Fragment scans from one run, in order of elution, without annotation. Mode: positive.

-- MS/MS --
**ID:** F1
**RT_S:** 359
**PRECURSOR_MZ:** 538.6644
# mz	I(rel)
80.0884	135
81.0647	56
81.1044	97
87.0813	126
89.0980	1000
90.1002	95
95.1289	114
102.1118	72
103.0842	145
109.1500	58
124.1352	117
133.1425	858
175.1727	81
177.1892	454
283.2967	118
287.2731	91
341.4107	120
422.4243	62
521.6292	405
522.6344	137
536.5588	67
538.6611	206

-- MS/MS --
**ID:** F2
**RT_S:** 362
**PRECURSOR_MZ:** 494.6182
# mz	I(rel)
77.0953	46
79.0879	58
87.0811	93
89.0980	682
90.1022	97
95.1291	92
103.0830	75
109.1460	133
124.1367	45
131.1310	47
133.1426	1000
134.1470	63
155.1669	79
177.1880	272
207.2612	44
239.2537	161
243.2237	106
245.1232	44
286.3531	44
342.4199	58
343.4198	46
478.5839	136

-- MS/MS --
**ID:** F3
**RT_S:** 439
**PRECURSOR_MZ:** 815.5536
# mz	I(rel)
81.0700	8
133.1024	10
163.1503	11
227.2024	163
228.2057	50
255.2328	8
311.2962	98
312.2969	31
319.1381	11
453.4480	27
458.2783	7
501.3018	11
513.4659	15
514.4675	8
531.3527	19
589.3558	116
590.3613	50
615.3762	11
811.5909	43
812.5988	35
813.5748	36
815.5513	1000

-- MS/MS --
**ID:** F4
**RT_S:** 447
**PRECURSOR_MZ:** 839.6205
# mz	I(rel)
171.1389	186
199.1702	158
227.2018	1000
228.2040	121
255.2336	165
283.2639	121
836.5743	34
837.6872	184

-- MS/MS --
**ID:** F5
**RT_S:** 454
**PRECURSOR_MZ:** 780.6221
# mz	I(rel)
117.0890	30
136.0825	11
143.1072	117
171.1394	56
184.0753	73
199.1710	19
200.1753	16
201.1645	12
227.2018	331
228.2052	31
255.2335	18
256.2352	17
271.2260	13
283.2018	10
283.2642	33
311.2936	117
312.3004	12
367.3592	64
368.3578	15
776.5253	19
780.6188	1000

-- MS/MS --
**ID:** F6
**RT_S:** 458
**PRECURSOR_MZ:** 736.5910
# mz	I(rel)
117.0932	22
171.1396	330
172.1398	37
199.1704	29
227.2012	608
228.2026	69
255.2340	31
283.2640	427
284.2642	72
367.3585	41
736.5928	1000

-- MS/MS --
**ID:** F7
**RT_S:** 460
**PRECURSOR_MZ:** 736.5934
# mz	I(rel)
81.0690	30
117.0915	16
135.1190	13
143.1055	51
170.1174	16
171.1385	16
199.1702	31
227.2011	424
228.2061	59
255.2360	34
283.2648	53
311.2989	67
367.3569	185
368.3583	24
732.4932	19
736.5942	1000

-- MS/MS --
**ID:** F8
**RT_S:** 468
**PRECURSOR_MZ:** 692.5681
# mz	I(rel)
99.0814	20
133.1011	28
135.1232	18
143.1037	67
165.1695	19
171.1394	25
199.1705	26
200.1758	22
227.2018	437
228.2077	58
255.2296	31
256.2325	23
271.2424	16
283.2601	36
309.2833	17
311.2969	113
367.3583	72
368.3717	17
550.5540	32
552.5370	98
553.5374	27
692.5668	1000

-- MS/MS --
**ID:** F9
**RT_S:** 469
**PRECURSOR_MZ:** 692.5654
# mz	I(rel)
131.0837	27
143.1042	102
149.1375	26
171.1362	35
199.1720	42
227.2008	323
228.2012	79
255.2337	71
283.2693	49
311.2955	143
312.2977	43
340.3213	28
367.3653	46
412.2949	23
414.2943	27
498.4643	24
534.5240	55
550.5530	98
551.5110	24
552.5367	176
553.5333	66
692.5638	1000

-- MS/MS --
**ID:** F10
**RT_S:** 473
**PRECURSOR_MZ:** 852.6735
# mz	I(rel)
171.1389	691
172.1417	76
199.1696	27
227.2017	204
228.2039	37
255.2326	244
256.2372	41
283.2631	66
311.2958	702
312.2987	121
852.6766	1000

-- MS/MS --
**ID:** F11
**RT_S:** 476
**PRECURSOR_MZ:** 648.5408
# mz	I(rel)
85.1025	30
133.0824	31
143.1089	113
160.1015	33
170.1201	41
175.1342	55
227.2025	809
228.2082	140
249.2249	45
264.2651	60
283.2632	115
284.2788	91
311.2951	171
322.1629	34
357.3436	40
385.3669	36
463.3774	31
524.4653	36
628.5087	31
632.6477	62
633.6465	37
648.5411	1000

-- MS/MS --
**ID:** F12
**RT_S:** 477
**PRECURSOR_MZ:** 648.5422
# mz	I(rel)
79.0549	33
87.0458	22
95.0880	22
117.0865	26
125.0921	23
131.0744	23
143.1031	40
190.1196	24
227.1670	23
227.2019	689
228.2042	100
255.2324	70
264.2697	37
282.2769	24
283.2654	60
307.2004	21
311.2914	77
340.2190	21
366.3305	22
462.2689	21
607.5621	24
648.5426	1000

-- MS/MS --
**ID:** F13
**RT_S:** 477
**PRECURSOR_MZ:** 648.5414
# mz	I(rel)
81.0699	50
91.0588	32
95.0850	36
121.1003	30
134.0288	46
171.1419	54
187.1179	35
227.2015	752
228.2059	62
255.2305	76
257.2608	32
264.2701	94
265.2719	31
282.2890	36
283.2618	119
311.2956	90
367.1223	30
393.3710	70
406.2186	33
509.4648	37
633.6555	36
648.5399	1000

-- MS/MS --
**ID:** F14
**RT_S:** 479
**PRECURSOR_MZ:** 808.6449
# mz	I(rel)
171.1392	1000
172.1413	114
199.1709	69
227.2022	209
255.2334	217
256.2373	47
283.2632	50
311.2961	924
312.2985	203
808.6519	584

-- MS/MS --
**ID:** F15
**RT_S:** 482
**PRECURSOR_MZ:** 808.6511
# mz	I(rel)
171.1392	150
172.1433	24
199.1684	15
227.2016	233
228.1560	8
228.2041	31
255.2336	190
256.2356	51
283.2617	31
309.2784	9
311.2958	150
312.3004	32
334.1708	10
353.1782	8
808.6512	1000

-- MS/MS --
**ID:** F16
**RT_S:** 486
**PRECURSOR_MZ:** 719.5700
# mz	I(rel)
227.2024	980
228.2053	141
255.2332	1000
256.2368	173

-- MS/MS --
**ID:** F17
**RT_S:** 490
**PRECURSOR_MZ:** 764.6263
# mz	I(rel)
117.0887	8
137.1331	8
141.0736	7
171.1385	31
174.1434	8
184.0730	31
185.0767	11
199.1707	51
227.2018	181
228.2027	23
255.2322	141
256.2333	22
283.2622	23
284.2594	6
291.2150	7
309.2802	8
311.2955	27
312.3003	6
719.5633	7
720.5852	6
762.6100	8
764.6238	1000

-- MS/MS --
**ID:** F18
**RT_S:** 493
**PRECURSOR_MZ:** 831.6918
# mz	I(rel)
283.2642	992
284.2678	188
311.2955	1000
312.2990	208

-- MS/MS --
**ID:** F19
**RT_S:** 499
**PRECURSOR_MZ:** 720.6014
# mz	I(rel)
108.0864	43
109.1027	33
171.1418	28
172.1425	16
175.1364	29
199.1324	21
199.1703	70
200.1437	16
227.2005	162
228.2074	59
229.2032	18
255.2332	215
256.2406	18
283.2658	45
309.2835	78
310.2849	20
311.2938	40
395.3939	50
577.5415	28
578.5320	31
580.5820	16
720.6018	1000

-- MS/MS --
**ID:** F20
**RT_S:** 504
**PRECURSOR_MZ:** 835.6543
# mz	I(rel)
199.1711	33
227.2023	937
228.2058	129
255.2338	455
256.2370	77
283.2652	1000
284.2686	186
311.2968	132
312.2997	37

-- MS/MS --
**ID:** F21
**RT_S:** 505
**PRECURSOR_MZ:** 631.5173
# mz	I(rel)
227.2024	922
228.2054	121
255.2339	1000
256.2371	170

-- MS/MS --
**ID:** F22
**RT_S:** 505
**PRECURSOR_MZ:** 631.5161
# mz	I(rel)
199.1699	36
227.2020	998
228.2047	116
255.2331	1000
256.2372	153
283.2642	38

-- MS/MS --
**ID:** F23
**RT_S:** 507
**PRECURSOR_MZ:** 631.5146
# mz	I(rel)
199.1704	129
227.2012	988
228.2045	133
255.2328	1000
256.2363	158
283.2646	136

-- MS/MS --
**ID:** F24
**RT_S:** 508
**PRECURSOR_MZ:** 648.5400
# mz	I(rel)
109.1012	39
171.1431	39
199.1330	35
199.1693	200
227.2009	1000
228.2071	167
255.2327	960
256.2356	167
264.2720	49
283.2643	226
284.2678	49
648.5400	143

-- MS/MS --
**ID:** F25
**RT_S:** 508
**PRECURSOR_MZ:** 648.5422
# mz	I(rel)
81.0709	30
83.0873	50
171.1378	58
197.1187	69
199.1380	96
199.1702	460
200.1750	40
227.2012	1000
228.2018	103
229.2043	53
232.1710	31
255.2340	854
256.2382	209
264.2723	148
283.2650	455
284.2625	78
311.2934	164
340.2652	34
425.2877	37
633.5267	36
646.4111	39
648.5381	131

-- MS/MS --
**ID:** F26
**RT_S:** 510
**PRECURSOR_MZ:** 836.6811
# mz	I(rel)
171.1375	17
227.2023	375
228.2059	47
255.2335	80
256.2369	19
283.2644	184
284.2685	46
309.2787	177
310.2829	51
311.2951	36
339.3266	17
834.6675	83
836.6823	1000

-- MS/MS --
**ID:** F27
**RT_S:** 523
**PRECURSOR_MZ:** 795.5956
# mz	I(rel)
96.0930	9
97.0692	8
99.9892	9
117.0944	9
133.0886	11
163.1509	8
227.2000	64
228.2020	51
277.0836	10
283.2677	33
309.2800	35
310.2101	8
310.2823	21
311.2888	15
513.3436	13
791.5375	10
791.6431	35
792.5579	8
792.6476	38
793.4882	20
793.6545	223
795.5959	1000

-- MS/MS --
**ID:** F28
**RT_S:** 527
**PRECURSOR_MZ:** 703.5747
# mz	I(rel)
227.2022	1000
228.2051	153
255.2336	580
256.2370	101
283.2653	988
284.2687	154
311.2961	35

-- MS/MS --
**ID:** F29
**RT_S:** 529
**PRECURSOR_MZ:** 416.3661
# mz	I(rel)
111.0472	30
122.0721	81
123.0806	77
135.0811	31
149.0978	51
150.0672	79
151.0766	1000
152.0811	223
177.0923	111
191.1082	238
205.1215	79
396.4185	40
416.3680	893

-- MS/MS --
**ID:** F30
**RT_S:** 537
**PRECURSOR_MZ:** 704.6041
# mz	I(rel)
125.1366	34
190.1197	50
200.9823	32
227.2026	1000
228.2075	209
233.1608	36
255.2347	66
271.2088	33
283.2660	73
286.1458	43
289.1592	34
309.2811	783
310.2848	271
311.2879	62
322.1693	43
351.1667	37
462.2888	35
659.5661	51
701.5686	177
702.4956	32
702.5858	238
704.6064	953

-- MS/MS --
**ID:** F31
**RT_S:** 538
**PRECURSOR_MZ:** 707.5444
# mz	I(rel)
173.1644	6
200.1783	7
227.2027	21
228.2015	6
255.2354	14
264.2615	8
282.2694	7
283.2597	9
284.2676	8
286.1454	6
302.2689	6
304.1613	9
310.2781	13
425.2880	8
462.2860	13
463.2955	8
703.5078	7
704.5474	28
704.5935	17
705.5510	16
705.5891	17
707.5427	1000

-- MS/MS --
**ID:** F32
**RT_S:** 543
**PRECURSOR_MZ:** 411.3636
# mz	I(rel)
83.0833	296
93.0723	129
97.0640	237
98.1071	102
107.0851	102
110.0663	99
111.1194	216
123.1127	111
131.0890	186
139.1510	102
145.1055	123
159.1189	165
163.1517	293
174.9902	111
183.1123	114
191.1769	171
211.1501	123
270.2417	135
302.2992	114
313.2922	123
327.2742	102
411.3588	1000

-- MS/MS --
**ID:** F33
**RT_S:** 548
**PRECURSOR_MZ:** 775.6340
# mz	I(rel)
227.2027	937
228.2053	74
255.2357	602
256.2362	145
283.2658	642
284.2698	118
311.2986	1000
312.3023	166

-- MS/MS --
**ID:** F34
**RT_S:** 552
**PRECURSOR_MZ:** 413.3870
# mz	I(rel)
79.0567	55
83.0492	51
87.0459	72
96.0866	67
97.0650	110
109.0679	350
123.0804	166
123.1199	62
146.1084	45
149.0982	60
219.1850	63
243.1732	74
243.2162	76
245.2100	57
287.2417	51
307.2692	63
352.2516	48
395.3674	127
396.4478	142
397.4423	60
411.3672	112
413.3860	1000

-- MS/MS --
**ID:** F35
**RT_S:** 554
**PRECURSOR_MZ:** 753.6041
# mz	I(rel)
227.2135	11
255.2401	15
283.2887	5
284.2738	11
309.2790	5
447.1551	5
709.4068	21
710.4008	14
711.4056	11
712.3958	9
753.6044	1000

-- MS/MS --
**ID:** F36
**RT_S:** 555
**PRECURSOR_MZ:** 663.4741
# mz	I(rel)
233.0495	36
251.0560	342
252.0592	76
307.1218	99
327.0867	634
328.0911	167
383.1537	432
384.1592	131
439.2205	771
440.2215	246
441.2338	59
495.2817	905
496.2870	199
497.2916	68
498.2904	33
551.3441	430
552.3524	128
607.4105	1000
608.4193	401
609.4124	91
663.4769	806

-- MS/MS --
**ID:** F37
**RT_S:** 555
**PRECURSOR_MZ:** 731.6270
# mz	I(rel)
87.0451	51
227.2081	821
228.2137	187
255.2404	1000
256.2433	151
283.2736	880
284.2746	133
311.3040	934
312.3111	194
313.3045	39
359.2966	31

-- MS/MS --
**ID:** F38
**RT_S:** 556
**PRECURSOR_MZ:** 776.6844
# mz	I(rel)
115.1145	27
117.0953	34
151.0825	28
227.2076	125
243.1733	30
253.2386	32
254.1507	30
255.2422	210
256.2399	73
283.2766	107
284.2783	53
309.2881	212
311.3066	97
312.3188	35
313.3117	24
477.3576	25
543.3941	27
544.4228	24
601.5457	30
773.6450	28
774.6782	38
776.6827	1000

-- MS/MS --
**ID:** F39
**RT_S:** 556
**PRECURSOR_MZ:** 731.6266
# mz	I(rel)
227.2096	1000
228.2132	108
255.2425	535
256.2447	96
283.2716	548
284.2792	115
311.3057	959
312.3089	231
686.4634	35
687.4669	33

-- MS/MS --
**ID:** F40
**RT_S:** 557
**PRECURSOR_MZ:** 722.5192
# mz	I(rel)
147.1265	37
233.0463	36
251.0581	189
307.1235	57
327.0909	388
328.0939	81
383.1518	154
384.1600	69
439.2207	383
440.2209	99
441.2270	48
495.2853	1000
496.2846	239
551.3522	158
607.4126	189
608.4216	71
663.4076	53
663.4779	798
664.4797	262
665.4822	41
685.4506	85
719.6476	38

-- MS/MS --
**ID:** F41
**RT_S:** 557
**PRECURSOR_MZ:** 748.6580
# mz	I(rel)
87.0578	95
95.0923	36
152.1157	39
177.1199	48
227.2110	936
228.2155	61
255.2430	368
283.2720	454
284.2820	170
285.2965	45
311.3060	1000
312.3076	204
439.2141	88
495.2977	84
497.3878	43
553.4523	40
625.3145	41
663.4738	48
663.5968	42
730.5508	38
745.5399	63
748.6581	384

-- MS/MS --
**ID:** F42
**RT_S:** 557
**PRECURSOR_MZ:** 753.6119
# mz	I(rel)
227.2122	15
228.2113	9
255.2406	26
284.2740	7
309.3115	8
311.3068	11
312.3102	22
469.3339	11
709.4086	5
710.4265	7
749.6667	10
753.6130	1000

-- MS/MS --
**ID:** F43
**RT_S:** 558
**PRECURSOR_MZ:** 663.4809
# mz	I(rel)
147.1244	54
251.0577	173
307.1197	31
327.0906	323
328.0915	45
383.1570	303
384.1576	48
439.2197	489
440.2264	100
495.2880	562
496.2912	143
551.3520	299
552.3532	123
607.4154	903
608.4208	369
609.4258	58
663.4817	1000

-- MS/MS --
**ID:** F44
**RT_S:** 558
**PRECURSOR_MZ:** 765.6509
# mz	I(rel)
93.0724	9
98.0803	10
101.0749	28
102.1319	19
149.1339	7
199.1481	13
216.1507	9
227.2046	7
242.1644	7
283.2807	13
309.2970	13
311.3075	35
495.2935	10
663.4778	23
676.1172	8
707.5797	11
725.3919	7
762.7960	7
763.6335	14
763.7107	8
763.7759	8
765.6514	1000

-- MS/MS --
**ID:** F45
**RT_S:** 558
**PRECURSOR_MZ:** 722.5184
# mz	I(rel)
83.0893	41
147.1228	51
233.0453	47
251.0558	233
307.1243	60
327.0934	262
328.0901	44
383.1568	201
384.1603	54
439.2208	637
441.2262	51
495.2876	1000
496.2885	308
497.2964	90
551.3553	220
552.3526	96
607.4230	265
608.4169	116
663.4818	807
664.4859	422
665.4827	113
685.4520	71

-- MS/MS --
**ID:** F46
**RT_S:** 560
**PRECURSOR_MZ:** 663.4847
# mz	I(rel)
233.0473	51
251.0604	234
327.0923	455
328.0925	88
383.1580	382
384.1655	41
439.2245	706
440.2234	188
441.2249	32
495.1973	35
495.2880	625
496.2909	264
497.2944	32
551.3577	302
552.3583	130
607.4174	1000
608.4213	302
663.4830	698

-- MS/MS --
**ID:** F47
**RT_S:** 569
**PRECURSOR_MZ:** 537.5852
# mz	I(rel)
81.0756	41
265.2912	32
271.3044	38
281.3214	319
282.3071	1000
283.3087	329
284.3319	42
285.3262	32
299.3319	653
300.3121	42
300.3397	93
310.3410	54
366.0443	32
537.5858	517

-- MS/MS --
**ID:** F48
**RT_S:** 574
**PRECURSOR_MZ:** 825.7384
# mz	I(rel)
135.1288	8
283.2980	47
284.2994	22
415.3970	6
505.1373	8
782.3948	5
816.4225	6
821.7878	33
822.7748	9
823.4901	6
825.7399	1000

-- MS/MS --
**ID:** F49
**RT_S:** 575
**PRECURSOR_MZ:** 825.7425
# mz	I(rel)
89.0700	5
137.1537	5
163.0973	5
283.2976	44
284.3043	27
311.3320	6
312.3381	7
377.6571	7
569.4668	20
622.5038	8
821.7864	33
822.7927	26
823.8237	5
825.7420	1000

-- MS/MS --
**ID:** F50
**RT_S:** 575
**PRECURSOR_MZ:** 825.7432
# mz	I(rel)
255.2625	7
283.2997	56
284.3024	65
309.3074	8
311.3262	6
642.1424	10
818.3590	6
821.7095	8
821.7833	27
822.2188	9
822.7994	6
823.8135	9
823.8515	11
825.7449	1000

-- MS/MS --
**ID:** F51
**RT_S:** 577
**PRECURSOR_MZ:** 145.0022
# mz	I(rel)
85.0501	81
121.9831	1000
131.9832	426
145.0027	515

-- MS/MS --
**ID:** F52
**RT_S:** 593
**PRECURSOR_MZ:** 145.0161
# mz	I(rel)
121.9927	1000
131.9711	103
131.9924	182
133.9866	47
145.0175	176

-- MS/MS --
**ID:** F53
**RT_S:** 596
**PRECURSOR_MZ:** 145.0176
# mz	I(rel)
103.9808	34
121.9964	1000
123.9922	127
131.9936	95
145.0158	177

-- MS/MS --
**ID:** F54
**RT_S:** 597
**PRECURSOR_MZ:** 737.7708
# mz	I(rel)
137.0309	6
159.1363	6
184.1185	7
198.1355	6
245.9482	6
283.3290	47
284.3436	12
307.3617	6
309.3498	8
311.3675	18
312.3552	7
313.3544	9
325.3912	6
689.6132	6
734.8207	6
735.4144	6
735.6446	20
735.6848	13
736.2191	8
736.2613	6
737.7708	1000

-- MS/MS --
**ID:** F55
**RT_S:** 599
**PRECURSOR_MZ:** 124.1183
# mz	I(rel)
119.0881	149
124.1191	1000

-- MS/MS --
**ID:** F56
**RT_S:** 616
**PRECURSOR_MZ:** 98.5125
# mz	I(rel)
86.0059	118
87.0040	496
88.0232	91
90.9490	150
92.9467	48
95.0122	46
96.0096	1000
97.0109	393

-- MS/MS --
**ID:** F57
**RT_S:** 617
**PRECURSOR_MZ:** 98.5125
# mz	I(rel)
86.0045	60
87.0036	932
88.0934	51
95.0132	236
96.0106	1000
97.0102	111

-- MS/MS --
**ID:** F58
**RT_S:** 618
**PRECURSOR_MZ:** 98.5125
# mz	I(rel)
87.0043	1000
90.9484	65
95.0172	73
96.0103	648
97.0095	144

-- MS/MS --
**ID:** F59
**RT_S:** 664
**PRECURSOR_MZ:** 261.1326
# mz	I(rel)
98.9687	161
136.9113	141
149.9433	112
154.9658	166
159.9664	88
166.9894	171
188.9216	98
199.1776	161
214.9342	122
225.8979	224
226.8977	137
253.0979	54
254.8903	117
261.1330	1000

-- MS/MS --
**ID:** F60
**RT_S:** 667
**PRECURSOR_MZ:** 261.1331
# mz	I(rel)
81.0690	125
159.9783	120
168.9222	54
180.8912	71
189.0425	71
196.9163	100
199.8900	100
217.8820	80
218.8725	111
237.9458	162
255.9247	68
261.1292	1000

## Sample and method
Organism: Homo sapiens
Instrument: maXis
Preparation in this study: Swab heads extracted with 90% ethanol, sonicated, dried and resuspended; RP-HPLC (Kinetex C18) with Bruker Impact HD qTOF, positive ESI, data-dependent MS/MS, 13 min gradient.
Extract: 90% ethanol
Method: RP C18 LC-MS/MS positive, maXis qTOF
Material: feces (swab extract)
Title: AMG 500 antibiotics 09222016
Accession: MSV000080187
